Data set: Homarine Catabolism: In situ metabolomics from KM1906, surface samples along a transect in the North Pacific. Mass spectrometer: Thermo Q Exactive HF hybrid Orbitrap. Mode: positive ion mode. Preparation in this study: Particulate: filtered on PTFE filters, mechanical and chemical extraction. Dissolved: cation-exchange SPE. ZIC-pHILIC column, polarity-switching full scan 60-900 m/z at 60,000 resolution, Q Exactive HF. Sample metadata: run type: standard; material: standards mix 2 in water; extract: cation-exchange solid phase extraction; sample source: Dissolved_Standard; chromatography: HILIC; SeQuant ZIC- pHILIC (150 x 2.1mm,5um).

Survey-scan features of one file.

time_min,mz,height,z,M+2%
17.31,128.954,1.6e6,-,-
17.42,97.992,2.3e5,-,-
17.51,62.061,3.3e5,-,-
17.53,123.041,2.1e5,-,-
17.59,88.076,2.2e5,1,-
17.67,62.061,3.3e5,-,-
17.79,62.061,3.2e5,1,-
17.84,284.870,9.6e5,-,-
17.84,102.092,2.1e5,-,-
17.84,100.076,2.0e5,-,-
17.91,257.933,5.9e6,1,2
17.91,262.888,2.1e6,-,-
17.91,274.959,7.4e5,-,-
17.91,514.859,6.7e5,-,-
17.91,519.814,5.1e5,-,-
17.91,279.915,4.3e5,-,-
17.91,325.897,2.5e5,-,-
17.91,546.751,2.0e5,-,-
17.93,524.769,3.2e5,-,-
18.01,306.852,3.4e5,-,-
18.10,95.050,3.3e5,-,-
18.15,102.092,2.1e5,-,-
18.19,64.016,2.1e5,-,-
18.27,98.072,1.8e5,-,-
18.29,100.076,1.9e5,-,-
18.30,124.087,2.4e5,-,-
18.30,102.092,2.1e5,-,-
18.38,342.855,1.8e5,-,-
18.38,364.837,1.8e5,-,-
18.39,337.899,3.7e5,-,-
18.42,92.037,2.2e5,-,-
18.53,61.040,5.6e5,-,-
18.53,62.061,4.3e5,1,-
18.58,75.056,2.3e5,-,-
18.75,102.092,2.0e5,-,-
18.78,62.061,4.1e5,-,-
18.86,112.062,2.6e5,-,-
18.86,102.092,2.4e5,-,-
18.86,64.016,2.0e5,-,-
18.87,62.982,3.8e5,-,-
18.87,75.056,2.1e5,-,-
18.90,100.076,2.6e5,-,-
19.01,88.076,2.6e5,-,-
19.01,98.072,1.9e5,-,-
19.01,75.100,1.7e5,-,-
19.04,92.037,2.2e5,1,-
19.16,97.992,2.1e5,-,-
19.32,62.061,3.3e5,-,-
19.37,88.076,2.2e5,-,-
19.38,97.992,2.1e5,-,-
19.41,62.061,3.4e5,-,-
19.49,102.092,2.2e5,-,-
19.66,123.041,2.1e5,-,-
19.71,97.992,2.2e5,-,-
19.91,62.061,3.0e5,-,-
19.96,88.076,2.0e5,-,-
20.05,88.076,2.1e5,-,-
20.05,124.087,1.7e5,-,-
20.08,102.092,2.0e5,-,-
20.11,88.076,2.0e5,-,-
20.25,92.037,1.7e5,-,-
20.27,62.061,2.7e5,-,-
20.39,62.061,2.7e5,-,-
20.49,97.992,2.1e5,-,-
20.69,143.082,4.5e6,-,-
20.69,132.102,7.8e5,-,-
20.69,171.113,7.1e5,1,-
20.69,62.061,5.0e5,-,-
20.69,127.073,4.8e5,-,-
20.69,150.077,4.8e5,-,-
20.69,112.051,4.2e5,-,-
20.69,139.050,4.1e5,-,-
20.69,98.072,4.0e5,-,-
20.69,126.066,4.0e5,-,-
20.69,189.160,3.5e5,-,-
20.69,124.087,3.4e5,-,-
20.69,268.104,2.8e5,-,-
20.69,111.092,2.8e5,-,-
20.69,97.076,1.8e5,-,-
20.72,127.073,2.2e5,-,-
20.89,124.087,1.7e5,-,-
20.98,102.092,2.2e5,-,-
21.15,62.061,3.0e5,-,-
21.15,97.992,1.9e5,-,-
21.29,98.072,1.8e5,-,-
21.31,143.082,4.0e5,-,-
21.43,112.062,1.9e5,-,-
21.45,100.076,2.5e5,-,-
21.45,72.081,2.3e5,-,-
21.45,102.092,2.3e5,-,-
21.45,98.072,2.0e5,-,-
21.46,62.061,3.0e5,-,-
21.46,88.076,2.5e5,-,-
21.46,124.087,1.8e5,1,-
21.57,375.937,1.7e5,-,-
21.63,452.881,1.8e5,-,-
21.82,88.076,2.1e5,-,-
